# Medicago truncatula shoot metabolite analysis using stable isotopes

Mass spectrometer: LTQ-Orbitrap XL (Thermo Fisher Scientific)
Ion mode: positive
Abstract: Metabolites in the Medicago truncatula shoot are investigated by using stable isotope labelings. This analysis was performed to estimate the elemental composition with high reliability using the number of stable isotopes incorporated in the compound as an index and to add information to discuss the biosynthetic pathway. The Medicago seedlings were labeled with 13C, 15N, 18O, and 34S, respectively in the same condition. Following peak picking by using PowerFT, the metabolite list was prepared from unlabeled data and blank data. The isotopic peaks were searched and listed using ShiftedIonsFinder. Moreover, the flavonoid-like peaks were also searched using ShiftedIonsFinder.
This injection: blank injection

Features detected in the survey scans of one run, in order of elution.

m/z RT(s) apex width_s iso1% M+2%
354.249 1961 3.0e4 34 - -
359.203 1961 1.6e4 36 - -
327.217 1961 9.4e3 275 - -
299.186 1963 1.3e4 34 - -
321.167 1963 1.1e4 56 - -
344.244 1963 1.1e4 42 - -
316.212 1963 1.0e4 147 - -
200.230 1966 1.4e4 44 - -
427.194 1966 1.0e4 42 - -
353.194 1968 2.0e4 29 - -
181.122 1968 1.6e4 97 - -
432.260 1968 1.2e4 37 - -
288.254 1975 2.7e4 10 - -
265.141 1975 1.3e4 49 - -
434.239 1975 9.2e3 65 - -
230.175 1978 2.0e4 22 - -
260.186 1978 1.3e4 29 - -
213.149 1980 2.7e4 27 - -
243.159 1980 2.0e4 29 - -
304.285 1980 1.4e4 10 - -
195.138 1980 1.3e4 59 - -
482.260 1983 1.4e4 61 - -
359.207 1983 9.5e3 63 - -
225.149 1985 1.1e4 80 - -
327.178 1988 1.3e4 111 - -
179.107 1988 1.0e4 58 - -
577.035 1988 9.7e3 17 - -
283.154 1990 1.3e4 202 - -
382.247 1990 1.1e4 83 - -
232.191 1990 9.8e3 10 - -
411.218 1993 2.0e4 78 - -
577.225 1997 1.1e4 20 - -
406.262 1997 9.2e3 51 - -
251.127 2000 1.2e4 70 - -
100.510 2000 1.2e4 37 - -
329.196 2000 1.2e4 159 - -
832.241 2000 1.1e4 173 - -
457.241 2000 1.1e4 63 - -
368.264 2002 2.2e4 22 - -
141.091 2002 2.1e4 912 - -
267.159 2002 1.3e4 242 - -
487.216 2002 1.0e4 53 - -
269.137 2002 9.7e3 31 - -
214.180 2005 2.3e4 22 - -
373.220 2005 2.1e4 22 - -
351.238 2005 1.1e4 10 - -
197.154 2005 9.8e3 27 - -
101.060 2007 1.6e4 622 - -
573.488 2007 1.0e4 22 - -
239.164 2012 1.4e4 65 - -
360.202 2014 1.1e4 190 - -
191.164 2017 1.5e4 14 - -
772.519 2017 9.5e3 60 - -
365.194 2019 2.3e4 321 - -
388.233 2019 1.0e4 133 - -
424.255 2022 1.2e4 131 - -
109.101 2022 1.0e4 51 - -
214.253 2024 3.3e4 10 - -
261.149 2024 9.2e3 17 - -
392.265 2026 1.3e4 68 - -
287.149 2026 1.3e4 61 - -
139.112 2026 1.1e4 153 - -
396.223 2029 3.5e4 27 - -
118.069 2029 1.1e4 121 - -
263.186 2029 9.4e3 19 - -
325.162 2031 1.9e4 138 - -
304.212 2031 1.8e4 31 - -
139.075 2031 1.4e4 102 - -
470.260 2034 1.6e4 43 - -
255.196 2034 1.3e4 91 - -
300.181 2034 9.8e3 34 - -
309.167 2036 2.0e4 39 - -
475.215 2036 1.5e4 58 - -
285.169 2036 1.2e4 212 - -
356.233 2036 1.1e4 205 - -
169.122 2036 1.0e4 82 - -
199.133 2036 9.9e3 85 - -
285.188 2038 1.2e4 34 - -
332.244 2038 9.6e3 29 - -
410.239 2041 1.8e4 34 - -
229.162 2041 1.3e4 121 - -
230.248 2043 2.7e4 10 - -
325.202 2043 1.6e4 318 - -
269.175 2043 1.5e4 55 - -
343.212 2043 1.2e4 116 - -
345.191 2043 1.0e4 95 - -
321.167 2043 9.4e3 24 - -
316.249 2046 1.4e4 41 - -
225.185 2046 1.3e4 22 - -
212.632 2046 1.0e4 24 - -
117.091 2048 9.2e3 24 - -
293.136 2051 1.1e4 29 - -
596.393 2053 1.0e4 50 - -
437.215 2053 1.0e4 24 - -
265.178 2055 1.7e4 14 - -
473.236 2055 1.0e4 51 - -
406.748 2058 1.2e4 17 - -
301.201 2058 9.8e3 24 - -
444.299 2058 9.4e3 87 - -
283.191 2060 1.1e4 286 - -
